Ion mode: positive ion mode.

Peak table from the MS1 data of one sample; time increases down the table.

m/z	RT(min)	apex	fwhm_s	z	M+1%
130.005	12.38	4.7e1	3	-	-
366.314	12.38	4.1e1	23	-	-
335.272	12.39	6.3e1	20	-	-
410.339	12.40	5.2e1	15	-	-
153.949	12.40	7.2e1	40	-	-
141.919	12.41	5.5e1	7	-	-
141.957	12.41	4.8e1	7	-	-
572.431	12.46	4.0e1	7	-	-
186.953	12.50	4.8e1	6	-	-
468.382	12.51	3.3e1	9	-	-
454.369	12.51	4.5e1	15	-	-
158.962	12.52	8.6e1	8	-	-
182.955	12.52	5.7e1	5	-	-
396.334	12.52	3.9e1	7	-	-
171.985	12.52	3.4e1	10	-	-
125.960	12.54	3.5e1	3	-	-
130.007	12.55	4.8e1	28	-	-
556.433	12.57	4.6e1	23	-	-
184.982	12.57	6.2e1	33	-	-
141.957	12.61	4.1e1	6	-	-
158.001	12.62	8.4e1	27	-	-
335.270	12.62	4.5e1	6	-	-
180.952	12.64	4.4e1	6	-	-
468.385	12.64	3.5e1	5	-	-
171.987	12.67	4.9e1	9	-	-
123.955	12.67	3.6e1	39	-	-
484.378	12.68	6.8e1	12	-	-
143.959	12.69	3.9e1	7	-	-
141.982	12.70	4.1e1	5	-	-
556.424	12.71	3.8e1	5	-	-
394.334	12.72	3.3e1	5	-	-
190.978	12.73	3.8e1	38	-	-
182.956	12.74	7.5e1	11	1	20
572.429	12.74	3.4e1	16	-	-
112.516	12.74	3.4e1	62	-	-
180.949	12.75	4.9e1	21	-	-
143.957	12.75	4.1e1	4	-	-
113.964	12.75	4.0e1	29	-	-
600.451	12.75	3.8e1	8	-	-
184.980	12.76	7.0e1	4	-	-
158.963	12.77	6.2e1	7	-	-
141.920	12.77	5.4e1	21	-	-
279.156	12.77	3.5e1	11	-	-
223.984	12.77	3.3e1	6	-	-
140.995	12.77	3.3e1	17	-	-
556.432	12.78	5.2e1	5	-	-
143.919	12.78	4.0e1	12	-	-
149.021	12.79	1.2e2	38	-	-
115.964	12.80	4.1e1	50	-	-
141.958	12.80	3.7e1	6	-	-
190.974	12.80	3.5e1	3	-	-
125.957	12.81	4.2e1	15	-	-
130.962	12.81	3.9e1	11	-	-
335.273	12.82	3.3e1	7	-	-
468.372	12.83	4.5e1	6	-	-
410.350	12.83	3.3e1	5	-	-
143.960	12.84	3.9e1	5	-	-
614.469	12.84	3.6e1	3	-	-
101.069	12.84	4.6e1	45	-	-
396.334	12.85	3.8e1	9	-	-
556.430	12.86	4.3e1	16	-	-
158.959	12.87	5.6e1	8	-	-
154.968	12.89	3.9e1	8	-	-
424.358	12.90	4.3e1	13	-	-
498.390	12.90	3.2e1	17	-	-
158.001	12.93	6.4e1	49	-	-
123.953	12.94	3.4e1	5	-	-
528.401	12.95	5.2e1	21	-	-
140.995	12.95	3.5e1	18	-	-
454.366	12.95	3.3e1	8	-	-
182.955	12.97	8.0e1	4	1	15
190.976	12.97	4.8e1	7	-	-
141.982	12.98	3.7e1	12	-	-
139.923	12.99	7.0e1	95	-	-
158.962	13.00	6.1e1	21	-	-
512.396	13.01	4.9e1	6	-	-
171.982	13.01	3.9e1	10	-	-
174.958	13.03	3.3e1	10	-	-
141.982	13.04	4.8e1	12	-	-
468.375	13.04	4.8e1	2	-	-
141.924	13.05	4.6e1	6	-	-
528.396	13.07	4.6e1	7	-	-
143.922	13.07	3.3e1	3	-	-
410.346	13.10	5.4e1	10	-	-
570.447	13.11	3.7e1	11	-	-
526.409	13.11	3.2e1	7	-	-
125.958	13.12	4.4e1	7	-	-
149.021	13.12	3.7e1	42	-	-
512.395	13.13	4.1e1	3	-	-
174.954	13.13	3.7e1	9	-	-
528.406	13.14	5.0e1	13	-	-
335.276	13.14	3.3e1	15	-	-
556.418	13.15	3.6e1	5	-	-
396.332	13.16	4.2e1	5	-	-
468.379	13.17	5.0e1	17	-	-
482.385	13.17	3.4e1	7	-	-
440.345	13.17	4.3e1	5	-	-
572.430	13.21	4.2e1	10	-	-
512.405	13.21	3.8e1	5	-	-
335.270	13.21	3.7e1	15	-	-
